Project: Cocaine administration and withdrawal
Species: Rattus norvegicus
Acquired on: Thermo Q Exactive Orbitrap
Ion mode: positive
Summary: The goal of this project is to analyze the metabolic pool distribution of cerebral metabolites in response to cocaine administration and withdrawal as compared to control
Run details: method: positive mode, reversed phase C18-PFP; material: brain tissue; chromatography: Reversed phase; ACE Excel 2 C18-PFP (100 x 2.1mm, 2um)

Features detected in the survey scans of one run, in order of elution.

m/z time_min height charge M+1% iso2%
275.3 2.90 5.0e4 - - -
892.9 2.90 4.7e4 - - -
656.7 2.90 4.4e4 - - -
903.7 2.90 4.3e4 1 46 -
545.3 2.90 4.2e4 - - -
884.8 2.90 4.2e4 - - -
413.9 2.90 4.2e4 - - -
774.5 2.90 3.8e4 - - -
954.9 2.90 3.0e4 - - -
912.7 2.90 3.0e4 - - -
929.2 2.90 2.8e4 - - -
994.2 2.90 2.8e4 - - -
755.6 2.90 8.4e4 - - -
95.4 2.90 7.8e4 - - -
487.9 2.90 6.9e4 - - -
567.5 2.90 6.0e4 - - -
820.6 2.90 5.6e4 - - -
617.5 2.90 5.4e4 - - -
808.1 2.90 5.3e4 - - -
953.6 2.90 4.9e4 - - -
997.9 2.90 3.9e4 - - -
952.3 2.90 3.9e4 - - -
944.9 2.90 3.8e4 - - -
300.3 2.90 3.6e4 - - -
979.3 2.90 3.3e4 - - -
729.6 2.90 3.3e4 - - -
864.9 2.90 2.9e4 - - -
696.7 2.90 2.8e4 - - -
306.0 2.90 2.7e4 - - -
441.9 2.91 9.9e4 1 28 -
727.1 2.91 9.6e4 - - -
454.0 2.91 8.6e4 - - -
964.5 2.91 5.0e4 - - -
807.3 2.91 4.8e4 - - -
892.1 2.91 4.6e4 1 79 -
962.7 2.91 4.1e4 1 55 -
374.2 2.91 3.8e4 - - -
828.1 2.91 3.7e4 - - -
844.3 2.91 3.5e4 - - -
918.9 2.91 3.3e4 - - -
